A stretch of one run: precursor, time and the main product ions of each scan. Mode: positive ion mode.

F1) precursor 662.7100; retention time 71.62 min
strong (>30%): 340.3767 284.2982
medium (5-30%): 645.7101 644.7524 356.3664
weak (<5%): 312.3223

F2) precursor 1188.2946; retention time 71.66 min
strong (>30%): 610.6743 609.6710 608.6682 582.6433 581.6404 580.6368
weak (<5%): 296.3300

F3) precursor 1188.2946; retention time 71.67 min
strong (>30%): 609.6926 608.9027 581.6483 580.7903
medium (5-30%): 610.5853
weak (<5%): 582.5776

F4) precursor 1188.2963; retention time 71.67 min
strong (>30%): 608.6679 580.6362
medium (5-30%): 590.6557 562.6183 352.3925 296.3299
weak (<5%): 1100.7496 870.6507

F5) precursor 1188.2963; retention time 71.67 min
strong (>30%): 608.7822 580.7840
medium (5-30%): 609.6003 581.6277

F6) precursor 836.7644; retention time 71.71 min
strong (>30%): 577.5817 565.5491 563.5873 551.5784 537.5479
medium (5-30%): 819.8170 591.6071 549.5722 535.5740 523.5439 509.5695

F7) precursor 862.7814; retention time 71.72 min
strong (>30%): 589.5679 577.5554 563.5523
medium (5-30%): 845.8416 617.6086 603.5844 591.5730 575.5842 549.5480 535.5108
weak (<5%): 565.5358

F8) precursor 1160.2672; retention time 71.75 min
strong (>30%): 608.6679 552.6055 296.3300
medium (5-30%): 590.6574 580.6368 534.5941 352.3925

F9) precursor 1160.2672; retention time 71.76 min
strong (>30%): 608.6867 552.6209
medium (5-30%): 580.6597

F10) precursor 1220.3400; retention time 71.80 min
strong (>30%): 611.7023 610.7815 609.8751
medium (5-30%): 612.6918 608.8763

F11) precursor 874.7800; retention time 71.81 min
strong (>30%): 857.7460 605.5723 603.5862 601.5625 577.5676 575.5605 551.5220
medium (5-30%): 839.9112 629.6028 579.5795 573.5272 549.5244 547.5258
weak (<5%): 313.2464

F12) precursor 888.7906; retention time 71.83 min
strong (>30%): 871.8544 603.5546 589.5408
medium (5-30%): 617.5649 615.5710 601.5538 591.5491 577.5298 575.5293 561.5014
weak (<5%): 871.1821 853.7982 563.5368

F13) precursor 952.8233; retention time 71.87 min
strong (>30%): 935.8045 653.5494 603.5612
medium (5-30%): 917.8640 607.5809 606.5770 605.5782

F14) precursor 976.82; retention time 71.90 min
strong (>30%): 959.9485 631.6465
medium (5-30%): 677.6228 675.6062 655.6558 653.6388 649.5788 629.6340
weak (<5%): 627.6097 311.2593

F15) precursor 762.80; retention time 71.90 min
strong (>30%): 184.0727
medium (5-30%): 185.0763

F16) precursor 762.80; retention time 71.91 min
strong (>30%): 745.8662 745.0374 727.8884
medium (5-30%): 709.8467 577.6526 184.1244
weak (<5%): 743.9243 325.3553

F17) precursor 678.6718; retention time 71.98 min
strong (>30%): 678.6707
medium (5-30%): 426.3923 338.3764 323.3293
weak (<5%): 660.6581 408.3817 398.3624 380.3867 356.3857 354.3719 352.3914 300.3244 118.0493 103.0383

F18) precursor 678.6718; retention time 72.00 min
strong (>30%): 661.7283 660.7594 338.4136 323.3580
medium (5-30%): 426.4652 398.4516 370.4369 356.4157 352.3215 300.3447
weak (<5%): 604.7658 427.3596 314.2636

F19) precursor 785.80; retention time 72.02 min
strong (>30%): 767.8351
medium (5-30%): 749.8429 729.7783 727.8268 715.7706 561.6526 533.4830 477.4581 449.5139 435.3925 421.3666 407.4809 379.3301 365.3837 351.3327 337.2633 323.2591 267.1961
weak (<5%): 739.8525 711.9186 701.8419 659.6954 617.6039 589.6202 575.6755 505.4901 491.5916 393.4292 309.2908 295.2420 281.2024 239.2275

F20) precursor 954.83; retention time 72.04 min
strong (>30%): 937.9137
medium (5-30%): 937.1295 936.2158 919.8719 681.6186 661.6704 660.6716 655.6349 654.6243 653.6149 652.5980 633.6536 632.6171 627.5634 626.5530 607.6066 606.6085 605.6064
weak (<5%): 680.6278 604.5974

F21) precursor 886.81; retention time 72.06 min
strong (>30%): 868.9342 604.5742 603.5945
medium (5-30%): 869.8858 868.3070 632.6099 530.5956
weak (<5%): 841.0209 630.6064 529.4536

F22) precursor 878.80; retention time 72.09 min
strong (>30%): 605.5629 604.5856 579.5375 578.6004 577.6303
medium (5-30%): 861.8541 633.6097 607.5636 606.5431 603.5883 551.5162 550.5558

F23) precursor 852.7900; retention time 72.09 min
strong (>30%): 579.5326 578.5930 553.5558 552.5736
medium (5-30%): 835.8614 607.6135 606.6129 577.6486 551.5829 550.5522
weak (<5%): 525.5414 524.5261 523.5029

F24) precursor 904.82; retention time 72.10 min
strong (>30%): 887.8815 605.5170 604.6051
medium (5-30%): 633.6168 632.6271 603.6887
weak (<5%): 887.0555

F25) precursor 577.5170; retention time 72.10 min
strong (>30%): 577.5169 109.1007 95.0849
medium (5-30%): 265.2516 247.2413 239.2363 165.1632 163.1476 151.1476 149.1320 137.1321 135.1165 123.1164 121.1007 111.1163 107.0851 97.1006 93.0693
weak (<5%): 266.2551 221.2258 177.1633 153.1268 139.1113 125.1319 111.0800

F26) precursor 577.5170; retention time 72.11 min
strong (>30%): 265.2585 239.2465
medium (5-30%): 503.4914 321.2809 313.2603 293.2771 247.2664 221.2449 165.1960 151.1300 149.1389 137.1520 135.1451 123.1269
weak (<5%): 559.5968 163.1571 121.1091

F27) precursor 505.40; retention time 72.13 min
strong (>30%): 487.4722
medium (5-30%): 488.2915 469.4187 447.5181 445.6701 435.4968 431.3200 421.4710 407.4447 405.2661 379.7558 364.3113 356.9602 347.3428 337.3216 334.9976 319.2274 307.2695 283.1825 251.1281 235.2332 193.2483 109.1223
weak (<5%): 477.5488 464.2759 360.8196 339.2117 281.1844 153.1174 151.1921 123.1530

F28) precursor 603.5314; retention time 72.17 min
strong (>30%): 603.5325 265.2517 135.1165 95.0850
medium (5-30%): 247.2414 165.1633 163.1476 151.1476 149.1320 137.1321 123.1164 121.1007 111.1163 109.1007 107.0851 97.1006 93.0693
weak (<5%): 339.2882 266.2547 205.1944 191.1791 177.1633 167.1426 153.1270 139.1113 125.1320 125.0957 113.0955 111.0800 99.0799

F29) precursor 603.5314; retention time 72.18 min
strong (>30%): 339.3122 265.2685
medium (5-30%): 585.6844 529.5399 321.3232 247.2687 149.1336 135.0941
weak (<5%): 547.5942 165.1436 163.1378

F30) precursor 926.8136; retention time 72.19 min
strong (>30%): 909.9191 605.6135
medium (5-30%): 909.3002 653.6382 627.5801 625.5931 603.6389 579.6010 577.5844 287.2402
weak (<5%): 891.9051 269.2577

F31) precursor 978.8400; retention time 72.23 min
strong (>30%): 961.9119 659.6816
medium (5-30%): 943.9312 679.6157 677.6227 657.6782 655.6911 653.6041 651.6003 631.6517 629.6573 623.5750 609.7272 608.7454 605.6018
weak (<5%): 705.7758 285.2362

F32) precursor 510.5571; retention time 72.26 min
strong (>30%): 356.4032 272.3044
medium (5-30%): 340.4104 339.3861 338.4121 300.3423

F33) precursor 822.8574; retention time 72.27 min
strong (>30%): 804.9496 577.6317 551.5401 549.5887 523.6183
medium (5-30%): 805.8477 787.9875 773.9619 771.9427 769.9751 766.8629 760.0039 757.9016 755.9741 753.9551 751.8600 739.9801 734.8387 715.9377 605.5527 563.6630 537.6727 521.5807 495.4739 193.2481
weak (<5%): 764.7937 759.0198 738.1101 697.9548 681.7933 650.7587 565.6402 550.5316

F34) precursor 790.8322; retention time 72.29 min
strong (>30%): 755.8870
medium (5-30%): 773.9329 773.0386 737.8790 605.6385

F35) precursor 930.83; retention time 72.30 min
strong (>30%): 913.8970 631.6093 630.6493
medium (5-30%): 913.1793 895.8893 659.6271 657.6268 656.6066 633.5936 632.6167 629.6448 628.6651 607.6005 606.5742 605.5856 604.5922 603.5872 602.5999 601.5820 579.5505 578.5718
weak (<5%): 577.5681

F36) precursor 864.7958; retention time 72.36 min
strong (>30%): 591.6174 577.6044 565.5913
medium (5-30%): 847.9384 619.6556 605.6310 593.6253 579.6225 563.6253 551.5800 537.5908

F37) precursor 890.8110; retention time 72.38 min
strong (>30%): 617.5801 591.5635 577.5569
medium (5-30%): 873.8707 631.6165 619.5776 605.5950 603.5886 589.6627 563.5424

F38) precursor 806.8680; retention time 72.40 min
strong (>30%): 789.9391 789.0625 771.9379
medium (5-30%): 788.0270 753.9297 731.8527 608.8376 535.6008

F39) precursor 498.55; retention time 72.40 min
strong (>30%): 498.5500 410.4615 340.3835 339.3802
medium (5-30%): 409.4577 338.3772
weak (<5%): 114.1273

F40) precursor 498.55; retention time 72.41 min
strong (>30%): 302.3714
medium (5-30%): 329.3919
weak (<5%): 408.4979

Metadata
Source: Homo sapiens
Instrument: LTQ Orbitrap Velos
Study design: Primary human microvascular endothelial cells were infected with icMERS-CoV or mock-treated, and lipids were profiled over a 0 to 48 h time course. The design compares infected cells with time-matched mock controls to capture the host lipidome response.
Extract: MPLEx chloroform phase (lipids)
Treatment: mock infection
Method: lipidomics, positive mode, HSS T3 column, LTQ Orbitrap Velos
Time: 0 h
Material: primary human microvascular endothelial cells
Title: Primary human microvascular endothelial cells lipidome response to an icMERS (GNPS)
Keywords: omics, lipidomics, MERS-CoV
Accession: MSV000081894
